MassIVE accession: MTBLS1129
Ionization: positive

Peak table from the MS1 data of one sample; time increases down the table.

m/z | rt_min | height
717.683 | 7.59 | 1.9e4
669.415 | 7.59 | 1.8e4
687.388 | 7.59 | 1.5e4
605.550 | 7.59 | 1.4e4
245.227 | 7.59 | 1.1e4
627.532 | 7.59 | 1.1e4
128.061 | 7.59 | 1.0e4
203.179 | 7.59 | 9.3e3
223.167 | 7.59 | 9.2e3
115.053 | 7.59 | 8.8e3
411.179 | 7.59 | 7.8e3
249.185 | 7.59 | 7.7e3
131.085 | 7.59 | 7.6e3
185.130 | 7.59 | 7.3e3
209.153 | 7.59 | 6.5e3
177.164 | 7.59 | 6.5e3
135.116 | 7.59 | 6.5e3
189.125 | 7.59 | 5.8e3
346.273 | 7.59 | 5.7e3
769.584 | 7.59 | 5.6e3
755.365 | 7.59 | 5.6e3
175.147 | 7.59 | 5.2e3
105.069 | 7.59 | 5.0e3
91.054 | 7.59 | 5.0e3
546.356 | 7.59 | 4.9e3
167.106 | 7.59 | 4.6e3
129.068 | 7.59 | 4.5e3
578.524 | 7.59 | 4.3e3
609.487 | 7.59 | 4.2e3
119.085 | 7.59 | 4.1e3
213.163 | 7.59 | 4.0e3
601.517 | 7.59 | 3.9e3
133.101 | 7.59 | 3.9e3
137.132 | 7.59 | 3.7e3
625.516 | 7.59 | 3.6e3
712.452 | 7.59 | 3.5e3
173.132 | 7.59 | 3.4e3
207.136 | 7.59 | 1.8e4
359.165 | 7.59 | 1.4e4
782.851 | 7.59 | 9.5e3
365.163 | 7.59 | 7.3e3
517.290 | 7.59 | 6.8e3
271.279 | 7.59 | 6.6e3
675.430 | 7.59 | 5.7e3
191.179 | 7.59 | 5.6e3
121.100 | 7.59 | 4.9e3
599.500 | 7.59 | 4.8e3
161.095 | 7.59 | 4.8e3
767.570 | 7.59 | 4.5e3
713.444 | 7.59 | 4.5e3
151.147 | 7.59 | 4.5e3
163.149 | 7.59 | 4.3e3
358.166 | 7.59 | 4.2e3
575.504 | 7.59 | 4.0e3
263.198 | 7.59 | 3.6e3
218.157 | 7.59 | 3.5e3
793.555 | 7.59 | 3.4e3
762.589 | 7.60 | 1.7e4
813.680 | 7.60 | 9.0e3
666.483 | 7.60 | 8.6e3
417.199 | 7.60 | 5.4e3
876.570 | 7.60 | 4.9e3
193.120 | 7.60 | 4.4e3
149.095 | 7.60 | 4.3e3
836.608 | 7.60 | 3.7e3
851.549 | 7.60 | 3.6e3
703.844 | 7.60 | 3.6e3
731.603 | 7.60 | 2.2e4
502.326 | 7.60 | 1.8e4
734.567 | 7.60 | 1.0e4
633.516 | 7.60 | 5.7e3
410.472 | 7.61 | 1.3e4
283.282 | 7.61 | 5.2e3
639.282 | 7.61 | 4.5e3
313.272 | 7.62 | 2.4e4
482.357 | 7.62 | 2.1e4
425.287 | 7.62 | 1.0e4
536.467 | 7.62 | 6.6e3
504.343 | 7.62 | 6.2e3
544.375 | 7.63 | 1.2e4
217.104 | 7.63 | 5.6e3
149.081 | 7.64 | 3.9e3
624.317 | 7.65 | 1.1e4
229.139 | 7.65 | 4.8e3
247.167 | 7.66 | 5.0e3
353.233 | 7.66 | 4.5e3
385.182 | 7.66 | 4.0e3
174.128 | 7.66 | 3.9e3
133.063 | 7.66 | 3.7e3
166.106 | 7.66 | 3.6e3
295.240 | 7.66 | 3.5e3
369.209 | 7.66 | 2.7e4
574.386 | 7.68 | 9.0e3
376.229 | 7.68 | 8.0e3
443.216 | 7.68 | 7.5e3
338.341 | 7.68 | 6.1e3
650.414 | 7.68 | 4.1e3
757.396 | 7.68 | 3.8e3
744.576 | 7.68 | 1.2e4
506.359 | 7.68 | 1.0e4
437.195 | 7.68 | 8.8e3
645.298 | 7.68 | 7.9e3
689.400 | 7.68 | 4.5e3
182.962 | 7.68 | 4.2e3
445.336 | 7.68 | 4.2e3
628.433 | 7.68 | 3.9e3
469.231 | 7.69 | 2.9e4
834.593 | 7.69 | 2.7e4
850.551 | 7.69 | 2.7e4
796.575 | 7.69 | 2.4e4
447.248 | 7.69 | 2.2e4
546.486 | 7.69 | 1.8e4
407.255 | 7.69 | 1.6e4
361.234 | 7.69 | 1.6e4
666.483 | 7.69 | 1.5e4
802.536 | 7.69 | 1.5e4
343.286 | 7.69 | 1.4e4
816.584 | 7.69 | 1.2e4
820.528 | 7.69 | 1.2e4
175.148 | 7.69 | 1.2e4
876.569 | 7.69 | 1.1e4
344.243 | 7.69 | 1.1e4
189.164 | 7.69 | 1.1e4
161.132 | 7.69 | 1.0e4
577.519 | 7.69 | 9.1e3
790.557 | 7.69 | 8.8e3
193.159 | 7.69 | 8.8e3
207.174 | 7.69 | 8.4e3
740.551 | 7.69 | 8.3e3
147.117 | 7.69 | 8.1e3
179.143 | 7.69 | 7.8e3
724.517 | 7.69 | 7.6e3
163.147 | 7.69 | 7.1e3
133.101 | 7.69 | 6.5e3
764.545 | 7.69 | 5.9e3
808.873 | 7.69 | 5.9e3
259.242 | 7.69 | 5.5e3
774.608 | 7.69 | 5.5e3
105.070 | 7.69 | 5.4e3
461.187 | 7.69 | 5.2e3
119.085 | 7.69 | 5.1e3
745.594 | 7.69 | 5.1e3
626.393 | 7.69 | 4.7e3
121.101 | 7.69 | 4.1e3
803.521 | 7.69 | 3.8e3
167.143 | 7.69 | 3.6e3
181.159 | 7.69 | 3.6e3
629.550 | 7.69 | 3.6e3
718.571 | 7.69 | 3.5e3
536.370 | 7.69 | 3.5e3
334.166 | 7.69 | 3.4e3
524.372 | 7.69 | 3.4e3
743.558 | 7.69 | 3.3e3
725.830 | 7.69 | 2.6e4
835.663 | 7.69 | 1.8e4
762.602 | 7.69 | 1.6e4
666.478 | 7.69 | 1.6e4
754.598 | 7.69 | 1.4e4
723.495 | 7.69 | 1.2e4
639.388 | 7.69 | 9.6e3
360.221 | 7.69 | 9.5e3
518.321 | 7.69 | 9.2e3
854.560 | 7.69 | 8.7e3
149.131 | 7.69 | 8.1e3
341.161 | 7.69 | 7.5e3
818.597 | 7.69 | 7.1e3
546.356 | 7.69 | 6.6e3
303.218 | 7.69 | 6.0e3
221.227 | 7.69 | 5.9e3
406.263 | 7.69 | 5.8e3
165.127 | 7.69 | 5.3e3
135.116 | 7.69 | 4.9e3
745.477 | 7.69 | 4.8e3
711.543 | 7.69 | 4.4e3
749.511 | 7.69 | 4.2e3
334.160 | 7.69 | 4.1e3
721.471 | 7.69 | 3.8e3
91.055 | 7.69 | 3.8e3
775.364 | 7.69 | 3.7e3
109.100 | 7.69 | 3.6e3
359.237 | 7.69 | 3.6e3
752.527 | 7.70 | 2.8e4
828.550 | 7.70 | 2.7e4
335.164 | 7.70 | 1.6e4
741.535 | 7.70 | 1.5e4
707.376 | 7.70 | 1.4e4
824.561 | 7.70 | 1.3e4
792.584 | 7.70 | 1.2e4
393.198 | 7.70 | 1.2e4
822.558 | 7.70 | 9.9e3
793.550 | 7.70 | 8.6e3
709.372 | 7.70 | 5.1e3
795.590 | 7.70 | 4.2e3
414.269 | 7.70 | 4.1e3
941.611 | 7.70 | 3.8e3
473.146 | 7.70 | 3.6e3
495.245 | 7.70 | 3.5e3
362.244 | 7.70 | 3.3e3
848.543 | 7.70 | 9.5e3
498.450 | 7.70 | 5.1e3
247.237 | 7.70 | 3.7e3
872.538 | 7.71 | 7.8e3
340.296 | 7.71 | 3.7e3
357.299 | 7.72 | 8.4e3
340.290 | 7.72 | 3.4e3
537.339 | 7.73 | 2.4e4
424.486 | 7.73 | 8.6e3
713.446 | 7.73 | 4.5e3
314.276 | 7.74 | 1.2e4
353.265 | 7.74 | 5.7e3
415.234 | 7.74 | 5.7e3
485.359 | 7.74 | 3.7e3
133.063 | 7.75 | 3.4e3
796.547 | 7.77 | 4.8e3
709.494 | 7.78 | 4.3e3
628.502 | 7.78 | 4.1e3
554.318 | 7.79 | 7.4e3
369.335 | 7.79 | 6.8e3
236.070 | 7.79 | 3.3e3
492.345 | 7.79 | 9.2e3
343.787 | 7.79 | 5.3e3
210.128 | 7.80 | 1.0e4
217.107 | 7.80 | 6.3e3
383.277 | 7.80 | 4.2e3
281.212 | 7.80 | 3.3e3
104.107 | 7.80 | 1.0e4
229.142 | 7.80 | 6.5e3
427.304 | 7.80 | 6.1e3
584.474 | 7.80 | 4.9e3
256.263 | 7.80 | 3.4e3
590.357 | 7.80 | 3.4e3
166.107 | 7.81 | 4.4e3
889.523 | 7.81 | 3.5e3
375.228 | 7.82 | 3.0e4
387.182 | 7.82 | 1.2e4
369.210 | 7.82 | 5.0e3
540.450 | 7.82 | 4.8e3
534.390 | 7.82 | 3.9e3
325.216 | 7.82 | 3.4e3
512.484 | 7.82 | 2.7e4
444.331 | 7.82 | 1.7e4
513.476 | 7.82 | 8.1e3
339.288 | 7.83 | 3.4e4
357.299 | 7.83 | 1.9e4
379.282 | 7.83 | 1.5e4
265.253 | 7.83 | 1.3e4
538.486 | 7.83 | 6.7e3
247.241 | 7.83 | 5.5e3
441.251 | 7.83 | 4.3e3
580.334 | 7.83 | 4.9e3
518.355 | 7.83 | 4.0e3
395.350 | 7.83 | 3.7e3
558.352 | 7.84 | 2.8e4
91.505 | 7.84 | 1.6e4
438.503 | 7.84 | 1.3e4
236.073 | 7.84 | 4.1e3
496.422 | 7.84 | 3.9e3
578.417 | 7.85 | 2.5e4
600.400 | 7.85 | 1.6e4
289.254 | 7.85 | 1.2e4
199.188 | 7.85 | 8.2e3
665.465 | 7.85 | 7.2e3
713.443 | 7.85 | 4.2e3
501.377 | 7.85 | 3.6e3
484.471 | 7.85 | 2.0e4
351.227 | 7.85 | 1.7e4
289.250 | 7.85 | 1.1e4
345.209 | 7.85 | 1.0e4
494.317 | 7.85 | 7.6e3
796.576 | 7.85 | 5.9e3
769.583 | 7.85 | 5.0e3
848.542 | 7.85 | 3.5e3
419.216 | 7.85 | 3.3e3
457.348 | 7.87 | 5.2e3
167.986 | 7.87 | 4.5e3
371.100 | 7.87 | 1.3e4
355.069 | 7.87 | 9.5e3
100.956 | 7.87 | 6.1e3
666.478 | 7.87 | 5.8e3
559.131 | 7.88 | 2.0e4
387.302 | 7.88 | 3.7e3
369.297 | 7.88 | 3.3e3
236.070 | 7.90 | 4.3e3
99.513 | 7.90 | 1.3e4
165.990 | 7.90 | 1.1e4
91.008 | 7.90 | 3.5e3
229.139 | 7.91 | 6.8e3
69.994 | 7.91 | 4.1e3
229.142 | 7.91 | 6.7e3
100.510 | 7.91 | 5.8e3
280.095 | 7.91 | 4.2e3
488.358 | 7.92 | 3.1e4
621.438 | 7.92 | 1.1e4
142.988 | 7.92 | 6.1e3
284.910 | 7.92 | 3.4e3
98.961 | 7.92 | 1.6e4
140.995 | 7.92 | 1.4e4
143.959 | 7.93 | 9.3e3
472.363 | 7.93 | 6.4e3
551.347 | 7.93 | 3.4e3
384.308 | 7.93 | 3.4e3
565.365 | 7.93 | 2.5e4
125.082 | 7.93 | 1.4e4
460.272 | 7.93 | 3.7e3
428.334 | 7.94 | 8.1e3
217.107 | 7.94 | 7.4e3
452.518 | 7.94 | 6.0e3
868.543 | 7.94 | 5.1e3
329.270 | 7.94 | 3.6e3
328.319 | 7.94 | 3.5e3
184.986 | 7.95 | 1.7e4
562.388 | 7.95 | 6.4e3
769.581 | 7.95 | 3.3e3
584.366 | 7.95 | 3.5e3
125.085 | 7.96 | 1.4e4
825.481 | 7.96 | 3.5e3
604.435 | 7.96 | 6.6e3
796.545 | 7.96 | 5.7e3
322.347 | 7.98 | 1.3e4
539.326 | 7.98 | 1.1e4
145.954 | 7.98 | 4.0e3
550.283 | 7.98 | 3.5e3
554.299 | 7.98 | 3.4e3
865.528 | 7.98 | 3.3e3
494.763 | 7.98 | 1.3e4
516.577 | 7.98 | 9.4e3
340.356 | 7.98 | 4.9e3
699.532 | 7.98 | 4.0e3
165.112 | 7.98 | 3.3e3
677.550 | 7.99 | 5.1e3
893.557 | 7.99 | 4.6e3
229.142 | 7.99 | 7.2e3
125.986 | 8.01 | 2.7e4
284.295 | 8.01 | 1.5e4
280.099 | 8.01 | 9.7e3
256.263 | 8.01 | 7.9e3
366.376 | 8.01 | 5.3e3
676.546 | 8.01 | 2.5e4
774.608 | 8.01 | 5.6e3
666.484 | 8.01 | 5.4e3
769.575 | 8.01 | 5.3e3
236.073 | 8.01 | 5.0e3
772.610 | 8.01 | 4.6e3
383.278 | 8.01 | 4.3e3
387.195 | 8.01 | 3.3e3
389.197 | 8.02 | 2.3e4
377.241 | 8.02 | 1.8e4
746.596 | 8.02 | 1.4e4
564.339 | 8.02 | 1.0e4
730.538 | 8.02 | 7.6e3
760.868 | 8.02 | 7.2e3
665.466 | 8.02 | 7.2e3
769.586 | 8.02 | 4.5e3
520.611 | 8.02 | 3.4e3
498.486 | 8.02 | 7.6e3
496.604 | 8.02 | 7.1e3
111.020 | 8.02 | 5.9e3
562.415 | 8.02 | 4.1e3
534.331 | 8.02 | 3.5e3
540.338 | 8.03 | 1.9e4
184.072 | 8.03 | 1.5e4
478.364 | 8.03 | 1.3e4
475.314 | 8.03 | 7.2e3
813.681 | 8.03 | 5.8e3
882.493 | 8.03 | 3.4e3
453.329 | 8.03 | 3.4e3
422.301 | 8.04 | 5.0e3
247.167 | 8.04 | 4.0e3
522.389 | 8.06 | 1.8e4
466.534 | 8.06 | 5.1e3
523.401 | 8.06 | 3.9e3
544.372 | 8.06 | 9.5e3
540.532 | 8.07 | 2.1e4
564.437 | 8.08 | 1.3e4
433.270 | 8.08 | 1.2e4
236.070 | 8.08 | 5.1e3
196.312 | 8.08 | 4.4e3
889.526 | 8.08 | 4.3e3
104.106 | 8.09 | 6.3e3
473.264 | 8.09 | 2.9e4
395.219 | 8.09 | 2.4e4
421.269 | 8.09 | 3.7e3
437.188 | 8.10 | 3.5e3
701.558 | 8.10 | 3.3e4
197.173 | 8.10 | 2.1e4
339.287 | 8.14 | 7.4e3
590.356 | 8.14 | 5.4e3
519.307 | 8.14 | 4.6e3
362.237 | 8.14 | 3.9e3
339.182 | 8.14 | 1.3e4
586.421 | 8.14 | 1.1e4
822.557 | 8.14 | 1.1e4
848.542 | 8.14 | 9.6e3
301.076 | 8.14 | 8.9e3
461.264 | 8.14 | 7.7e3
247.244 | 8.14 | 5.1e3
793.557 | 8.14 | 4.1e3
747.607 | 8.14 | 3.7e3
610.417 | 8.14 | 3.6e3
495.246 | 8.15 | 3.4e4
